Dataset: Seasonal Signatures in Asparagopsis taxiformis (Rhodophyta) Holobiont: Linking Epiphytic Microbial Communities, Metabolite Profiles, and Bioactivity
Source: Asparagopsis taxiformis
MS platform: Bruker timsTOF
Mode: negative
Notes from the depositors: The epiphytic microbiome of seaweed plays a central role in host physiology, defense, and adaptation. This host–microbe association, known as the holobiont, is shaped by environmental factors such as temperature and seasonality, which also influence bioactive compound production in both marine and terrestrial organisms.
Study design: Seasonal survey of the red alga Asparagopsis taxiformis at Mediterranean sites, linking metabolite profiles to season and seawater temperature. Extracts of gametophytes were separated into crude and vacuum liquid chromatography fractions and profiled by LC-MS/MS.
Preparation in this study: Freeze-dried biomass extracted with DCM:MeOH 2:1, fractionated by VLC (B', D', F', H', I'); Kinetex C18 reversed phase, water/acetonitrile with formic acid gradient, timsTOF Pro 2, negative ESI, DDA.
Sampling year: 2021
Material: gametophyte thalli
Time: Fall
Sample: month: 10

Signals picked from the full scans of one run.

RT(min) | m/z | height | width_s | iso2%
8.71 | 253.0931 | 1.4e3 | 8 | -
8.73 | 691.2866 | 2.8e3 | 53 | -
8.75 | 297.2437 | 2.3e3 | 103 | -
8.75 | 489.1907 | 1.5e3 | 42 | -
8.78 | 481.3304 | 2.0e3 | 7 | -
8.78 | 272.2317 | 1.5e3 | 31 | -
8.78 | 781.4702 | 1.3e3 | 13 | -
8.78 | 170.8452 | 1.2e3 | 8 | -
8.80 | 709.4197 | 3.2e3 | 5 | -
8.80 | 341.2701 | 3.2e3 | 7 | -
8.82 | 368.3167 | 2.1e3 | 8 | -
8.82 | 637.4323 | 2.0e3 | 11 | -
8.82 | 218.8306 | 1.4e3 | 8 | -
8.84 | 608.4172 | 2.2e3 | 13 | -
8.86 | 114.9344 | 2.1e3 | 162 | -
8.86 | 172.9581 | 1.8e3 | 58 | -
8.86 | 369.2807 | 1.6e3 | 28 | -
8.86 | 547.4206 | 1.4e3 | 7 | -
8.89 | 620.4176 | 1.9e3 | 31 | -
8.89 | 521.2199 | 1.7e3 | 42 | -
8.94 | 672.2924 | 3.2e3 | 21 | -
8.94 | 857.5008 | 1.8e3 | 41 | -
8.96 | 663.5039 | 2.1e3 | 7 | -
8.96 | 236.9163 | 1.9e3 | 30 | -
9.02 | 702.3297 | 1.4e3 | 24 | -
9.05 | 640.3029 | 2.2e3 | 30 | -
9.05 | 411.2599 | 1.5e3 | 16 | -
9.08 | 411.1693 | 2.1e3 | 155 | -
9.08 | 496.2819 | 1.8e3 | 34 | -
9.08 | 535.3845 | 1.8e3 | 23 | -
9.10 | 627.4034 | 2.9e3 | 10 | -
9.10 | 447.2379 | 2.4e3 | 55 | -
9.10 | 476.2759 | 2.1e3 | 35 | -
9.10 | 688.3148 | 1.9e3 | 34 | -
9.10 | 425.1857 | 1.4e3 | 31 | -
9.16 | 755.6393 | 2.3e3 | 7 | -
9.16 | 666.3019 | 1.7e3 | 24 | -
9.20 | 410.2663 | 2.5e3 | 69 | -
9.20 | 945.3881 | 1.7e3 | 7 | -
9.23 | 127.0014 | 1.7e3 | 19 | -
9.23 | 783.4809 | 1.5e3 | 11 | -
9.23 | 124.9910 | 1.4e3 | 13 | -
9.26 | 602.4450 | 3.1e3 | 9 | -
9.29 | 947.4020 | 2.6e3 | 7 | -
9.29 | 365.2647 | 1.6e3 | 27 | -
9.29 | 435.2963 | 1.4e3 | 30 | -
9.29 | 801.5707 | 1.3e3 | 13 | -
9.32 | 815.5883 | 3.0e3 | 38 | -
9.32 | 221.1544 | 2.5e3 | 128 | -
9.32 | 419.1512 | 1.9e3 | 59 | -
9.37 | 510.4156 | 1.9e3 | 7 | -
9.37 | 236.1055 | 1.3e3 | 29 | -
9.41 | 299.0264 | 3.2e3 | 16 | -
9.41 | 596.4896 | 1.5e3 | 11 | -
9.44 | 555.3900 | 3.0e3 | 13 | -
9.44 | 625.4056 | 1.9e3 | 11 | -
9.44 | 553.3704 | 1.5e3 | 13 | -
9.47 | 282.2802 | 1.8e3 | 49 | -
9.50 | 715.4563 | 2.3e3 | 9 | -
9.53 | 652.2861 | 2.0e3 | 7 | -
9.56 | 720.2943 | 3.1e3 | 11 | -
9.56 | 297.2785 | 2.6e3 | 9 | -
9.56 | 762.5793 | 1.4e3 | 7 | -
9.59 | 328.2853 | 2.0e3 | 7 | -
9.59 | 724.4555 | 1.3e3 | 15 | -
9.65 | 511.2590 | 1.3e3 | 28 | -
9.65 | 456.4065 | 1.3e3 | 8 | -
9.69 | 625.5585 | 2.9e3 | 11 | -
9.69 | 721.4999 | 2.7e3 | 9 | -
9.72 | 381.3732 | 2.8e3 | 24 | -
9.72 | 651.4466 | 2.0e3 | 9 | -
9.72 | 470.4218 | 1.6e3 | 13 | -
9.75 | 705.4709 | 2.5e3 | 11 | -
9.75 | 669.6210 | 1.8e3 | 9 | -
9.78 | 783.5244 | 1.6e3 | 7 | -
9.81 | 666.3021 | 2.8e3 | 21 | -
9.81 | 536.2939 | 2.4e3 | 13 | -
9.81 | 305.0035 | 2.4e3 | 13 | -
9.81 | 345.0152 | 1.9e3 | 15 | -
9.81 | 446.2409 | 1.5e3 | 15 | -
9.84 | 612.2716 | 2.5e3 | 9 | -
9.84 | 365.3432 | 2.0e3 | 11 | -
9.87 | 877.4077 | 2.8e3 | 9 | -
9.87 | 435.2966 | 1.7e3 | 51 | -
9.90 | 903.4247 | 2.7e3 | 13 | -
9.97 | 555.2667 | 2.5e3 | 121 | -
10.06 | 935.5922 | 2.9e3 | 11 | -
10.06 | 421.2808 | 1.4e3 | 64 | -
10.09 | 925.5637 | 1.7e3 | 8 | -
10.09 | 466.3089 | 1.2e3 | 13 | -
10.12 | 140.9380 | 2.6e3 | 30 | -
10.12 | 239.0607 | 2.1e3 | 19 | -
10.15 | 740.5674 | 2.9e3 | 9 | -
10.15 | 776.5429 | 2.3e3 | 9 | -
10.15 | 786.5712 | 2.0e3 | 8 | -
10.15 | 442.2649 | 1.8e3 | 36 | -
10.19 | 126.9222 | 3.0e3 | 60 | -
10.19 | 800.5871 | 2.9e3 | 9 | -
10.19 | 138.9401 | 2.8e3 | 26 | -
10.19 | 481.3022 | 2.6e3 | 96 | -
